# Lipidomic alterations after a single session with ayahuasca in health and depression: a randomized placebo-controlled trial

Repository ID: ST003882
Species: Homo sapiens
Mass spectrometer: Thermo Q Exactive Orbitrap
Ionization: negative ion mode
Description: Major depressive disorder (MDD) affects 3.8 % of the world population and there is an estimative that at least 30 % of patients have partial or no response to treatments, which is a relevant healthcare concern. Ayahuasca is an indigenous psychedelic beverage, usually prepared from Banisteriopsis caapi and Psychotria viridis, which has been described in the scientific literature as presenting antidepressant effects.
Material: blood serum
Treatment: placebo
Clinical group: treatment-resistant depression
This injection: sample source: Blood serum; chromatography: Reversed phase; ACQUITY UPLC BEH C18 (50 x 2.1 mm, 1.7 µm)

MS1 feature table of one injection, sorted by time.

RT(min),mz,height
4.84,389.077,7.9e4
4.84,319.034,6.0e4
4.85,136.863,9.4e4
4.86,470.285,1.7e5
4.86,376.944,7.9e4
4.86,457.998,6.1e4
4.86,167.071,6.0e4
4.87,217.017,1.2e5
4.87,257.103,9.3e4
4.87,424.856,8.2e4
4.87,256.958,8.1e4
4.87,597.217,6.0e4
4.87,410.162,5.6e4
4.89,146.960,1.2e5
4.89,189.980,5.8e4
4.89,227.092,5.6e4
4.89,257.176,5.6e4
4.90,229.045,7.1e4
4.90,201.150,6.5e4
4.91,357.192,7.9e4
4.91,154.015,7.1e4
4.91,376.891,5.7e4
4.92,183.005,6.6e4
4.95,186.114,9.8e4
4.95,257.240,7.5e4
4.95,301.166,5.9e4
4.97,175.098,8.4e4
4.97,431.228,6.6e4
4.97,319.034,6.1e4
4.97,163.076,6.1e4
4.97,303.145,6.0e4
4.99,361.187,6.1e4
4.99,306.027,5.9e4
5.00,817.579,1.2e5
5.00,378.985,8.5e4
5.00,379.004,6.2e4
5.00,315.181,5.9e4
5.01,453.289,7.1e4
5.01,165.041,7.1e4
5.02,494.827,6.7e4
5.02,305.161,5.9e4
5.02,341.196,5.8e4
5.02,225.149,5.8e4
5.02,294.179,5.8e4
5.04,146.960,1.3e5
5.04,182.989,6.3e4
5.05,285.207,7.9e4
5.05,331.176,7.2e4
5.06,271.228,9.4e4
5.07,291.008,7.1e4
5.07,214.190,6.7e4
5.07,347.878,6.6e4
5.07,572.804,6.5e4
5.07,483.263,5.8e4
5.07,128.005,5.8e4
5.07,245.103,5.7e4
5.10,193.087,6.0e4
5.11,327.254,6.8e4
5.11,189.979,6.4e4
5.11,161.046,5.8e4
5.12,297.280,9.0e4
5.12,428.915,7.4e4
5.12,376.891,7.1e4
5.12,249.150,6.9e4
5.12,469.310,6.7e4
5.13,140.973,1.3e5
5.13,578.346,1.0e5
5.13,391.306,6.8e4
5.13,290.906,6.3e4
5.15,478.934,6.1e4
5.16,602.347,1.6e5
5.16,146.972,1.4e5
5.16,298.156,6.1e4
5.16,136.016,5.8e4
5.16,139.007,5.6e4
5.17,375.185,2.1e5
5.17,257.140,1.1e5
5.17,125.900,9.3e4
5.17,231.943,7.3e4
5.17,127.076,7.1e4
5.18,141.012,1.9e5
5.18,129.019,7.0e4
5.20,216.989,1.2e5
5.20,541.323,6.7e4
5.20,255.124,6.5e4
5.20,223.798,6.1e4
5.21,465.273,1.1e5
5.21,280.236,9.4e4
5.21,465.280,8.9e4
5.21,415.234,7.4e4
5.21,431.228,6.9e4
5.21,365.246,6.6e4
5.22,229.144,8.2e4
5.22,142.910,6.6e4
5.23,229.045,7.0e4
5.23,320.997,6.9e4
5.23,412.874,6.8e4
5.23,423.384,6.2e4
5.23,194.940,6.0e4
5.23,616.326,5.9e4
5.24,188.972,6.9e4
5.24,116.080,6.8e4
5.26,141.061,1.3e5
5.26,283.192,7.5e4
5.26,435.861,6.6e4
5.26,282.948,5.7e4
5.27,147.963,1.7e5
5.27,361.012,7.7e4
5.27,240.945,6.0e4
5.27,361.187,6.0e4
5.28,356.977,8.6e4
5.28,230.028,7.5e4
5.28,157.036,6.8e4
5.28,343.176,6.3e4
5.29,141.011,2.5e5
5.29,187.134,1.1e5
5.29,206.980,6.3e4
5.31,249.150,6.5e4
5.31,189.007,6.4e4
5.31,403.233,6.2e4
5.31,290.906,5.6e4
5.32,169.017,8.5e4
5.32,389.182,8.1e4
5.32,287.045,7.3e4
5.32,391.316,7.0e4
5.33,512.839,6.3e4
5.33,294.179,5.6e4
5.34,213.113,8.8e4
5.34,183.005,7.6e4
5.34,216.986,7.4e4
5.34,157.994,6.9e4
5.34,313.238,6.3e4
5.34,186.158,6.0e4
5.36,300.263,7.5e4
5.36,299.187,5.6e4
5.37,223.028,6.0e4
5.37,128.005,5.8e4
5.38,217.017,1.4e5
5.38,371.171,6.4e4
5.38,213.077,6.2e4
5.38,229.108,6.0e4
5.39,465.342,1.3e5
5.39,401.218,8.5e4
5.39,352.948,5.8e4
5.42,216.916,1.0e5
5.42,142.012,1.0e5
5.42,167.071,6.9e4
5.42,129.019,6.3e4
5.42,332.884,6.2e4
5.42,327.254,5.9e4
5.43,140.974,1.1e5
5.43,139.023,1.1e5
5.43,159.103,1.1e5
5.43,189.007,7.3e4
5.43,171.066,7.2e4
5.43,218.963,7.2e4
5.43,306.027,5.9e4
5.43,161.046,5.9e4
5.44,132.868,2.7e5
5.44,285.207,1.0e5
5.44,299.150,1.0e5
5.44,169.123,7.5e4
5.44,139.007,6.7e4
5.44,396.876,6.1e4
5.46,351.221,1.5e5
5.46,355.011,1.3e5
5.46,381.337,1.2e5
5.46,253.144,8.6e4
5.46,597.217,7.1e4
5.46,413.220,6.8e4
5.46,122.025,6.6e4
5.46,492.247,6.6e4
5.46,245.103,6.5e4
5.46,341.270,5.7e4
5.47,353.014,2.8e5
5.47,513.303,1.6e5
5.47,490.250,1.5e5
5.47,591.280,1.2e5
5.47,465.273,1.2e5
5.47,285.271,9.9e4
5.47,453.289,9.6e4
5.47,619.300,9.6e4
5.47,301.129,6.7e4
5.47,182.989,6.1e4
5.47,315.181,5.8e4
5.48,267.233,1.2e5
5.48,271.228,9.4e4
5.48,233.979,9.4e4
5.48,223.798,7.3e4
5.48,418.913,7.1e4
5.49,274.962,1.0e5
5.49,387.203,8.2e4
5.49,113.024,7.0e4
5.50,157.051,8.8e4
5.50,249.150,6.6e4
5.50,423.384,6.5e4
5.52,614.984,9.2e4
5.52,149.061,8.0e4
5.52,301.078,6.4e4
5.52,222.976,6.1e4
5.53,376.892,6.3e4
5.55,140.972,1.3e5
5.57,141.024,1.1e5
5.57,136.863,8.6e4
5.57,407.265,7.9e4
5.57,188.972,6.7e4
5.57,229.108,6.6e4
5.57,153.039,6.2e4
5.58,216.919,1.4e5
5.58,145.087,1.1e5
5.58,131.061,8.5e4
5.58,216.985,7.1e4
5.58,197.118,6.8e4
5.58,189.980,6.1e4
5.58,345.192,5.8e4
5.59,197.963,1.6e5
5.59,412.874,9.5e4
5.59,221.999,8.6e4
5.59,597.218,6.9e4
5.59,128.005,6.4e4
5.60,271.192,6.0e4
5.61,345.156,7.9e4
5.61,512.838,6.5e4
5.61,403.233,5.8e4
5.61,149.009,5.8e4
5.63,211.931,6.9e4
5.63,359.208,6.6e4
5.63,289.129,5.7e4
5.65,127.997,7.4e4
5.65,341.196,7.0e4
5.65,161.045,7.0e4
5.65,141.026,5.7e4
5.66,465.342,1.3e5
5.66,375.294,1.0e5
5.66,172.106,7.4e4
5.66,572.805,6.0e4
5.68,467.286,2.2e5
5.68,183.005,7.0e4
5.68,413.221,6.2e4
5.68,301.078,6.1e4
5.68,376.892,6.1e4
5.68,298.247,5.9e4
5.69,141.011,2.6e5
5.69,146.960,1.3e5
5.69,465.273,1.2e5
5.69,219.999,9.9e4
5.69,355.011,8.3e4
5.69,294.179,6.2e4
5.69,391.306,5.7e4
5.70,465.280,8.6e4
5.70,305.161,7.1e4
5.70,141.056,6.4e4
5.70,358.951,6.3e4
5.70,347.878,5.7e4
5.71,127.076,8.3e4
5.71,261.134,5.7e4
5.73,336.894,7.8e4
5.73,352.949,7.6e4
5.73,415.306,7.6e4
5.73,429.213,5.6e4
5.74,217.089,1.5e5
5.74,141.062,1.3e5
5.74,424.856,7.4e4
5.75,333.156,8.5e4
5.75,206.980,5.9e4
5.76,375.202,7.4e4
5.76,171.066,6.9e4
5.76,375.166,6.9e4
5.76,257.176,5.6e4
5.77,316.925,7.2e4
5.77,218.963,6.8e4
5.79,146.972,1.4e5
5.79,255.124,8.0e4
5.79,396.876,5.8e4
5.80,371.171,7.5e4
5.80,301.129,7.3e4
5.81,465.334,8.0e4
5.81,136.017,6.2e4
5.82,365.267,2.8e5
5.82,142.910,6.1e4
5.82,139.076,5.9e4
5.84,379.252,3.0e5
5.85,270.252,1.0e5
5.85,332.884,6.5e4
5.85,356.977,6.2e4
5.86,345.155,7.6e4
5.87,412.874,7.6e4
5.87,343.037,7.2e4
5.87,230.028,6.5e4
5.87,345.192,6.4e4
5.87,169.123,6.0e4
5.87,293.945,5.7e4
5.87,127.997,5.7e4
5.88,229.144,8.5e4
5.88,257.103,8.4e4
5.88,165.041,8.0e4
5.88,512.838,6.4e4
5.88,129.019,6.3e4
5.88,490.873,6.2e4
5.90,141.063,1.0e5
5.90,403.197,7.3e4
5.90,508.813,6.4e4
5.91,407.265,9.0e4
5.91,125.900,8.8e4
5.91,184.098,7.3e4
5.91,226.145,6.4e4
5.92,391.305,7.0e4
5.92,300.263,6.2e4
5.92,249.150,6.1e4
5.92,413.220,6.1e4
5.92,517.003,5.9e4
5.92,163.076,5.9e4
5.92,347.878,5.7e4
5.92,283.192,5.7e4
5.93,216.918,1.4e5
5.93,140.973,1.2e5
5.93,171.066,8.0e4
5.93,251.148,7.8e4
5.93,301.078,6.9e4
5.95,153.056,6.1e4
5.95,214.189,6.0e4
5.96,149.009,7.3e4
5.96,379.004,6.1e4
5.97,225.113,8.8e4
5.97,469.311,7.5e4
5.97,334.993,7.2e4
5.97,358.951,6.8e4
5.97,415.307,5.8e4
5.97,189.980,5.6e4
5.98,141.011,2.6e5
5.98,134.865,1.7e5
5.98,236.953,9.4e4
5.98,123.056,8.7e4
5.98,490.873,8.1e4
5.98,213.016,6.0e4
6.00,231.087,9.1e4
6.00,375.166,8.9e4
6.00,290.906,8.0e4
6.00,319.034,7.5e4
6.00,157.994,7.0e4
6.00,305.160,7.0e4
6.00,301.166,6.1e4
6.01,146.960,1.2e5
6.01,465.335,1.1e5
6.01,169.017,9.0e4
6.01,364.928,7.9e4
6.01,616.326,7.5e4
6.01,327.254,6.6e4
6.01,842.592,6.6e4
6.01,298.247,6.3e4
6.02,227.092,6.0e4
6.03,532.981,1.1e5
6.03,189.007,7.0e4
6.03,183.033,5.8e4
6.03,343.176,5.7e4
6.05,217.088,1.4e5
6.05,470.260,1.0e5
6.05,175.098,9.4e4
6.05,286.951,7.6e4
6.05,311.259,6.1e4
6.06,372.865,9.5e4
6.06,378.985,9.1e4
6.06,343.037,9.0e4
6.06,161.045,7.7e4
6.06,136.863,7.2e4
6.06,315.181,6.8e4
6.06,157.036,6.3e4
6.06,508.357,6.1e4
6.07,139.007,6.1e4
6.07,141.056,6.0e4
6.08,113.061,8.5e4
6.08,127.076,6.6e4
6.08,165.056,6.0e4
6.09,361.012,7.6e4
6.09,225.149,5.9e4
6.11,538.998,1.8e5
6.11,216.919,1.3e5
6.11,309.280,8.1e4
6.11,387.202,7.7e4
6.12,469.885,1.2e5
6.12,541.323,7.6e4
6.12,193.087,6.7e4
6.12,492.247,6.1e4
6.12,283.192,6.0e4
6.13,423.384,9.9e4
6.13,140.974,8.9e4
6.13,167.071,7.0e4
6.13,508.812,6.1e4
6.14,141.026,6.6e4
6.16,457.998,8.3e4
6.17,183.005,9.5e4
6.17,391.316,7.8e4
6.17,415.198,6.5e4
6.18,361.187,8.0e4
6.19,223.028,6.2e4
6.19,271.192,5.6e4
6.21,472.917,7.3e4
6.21,237.951,7.2e4
6.21,209.067,7.0e4
6.22,372.865,6.2e4
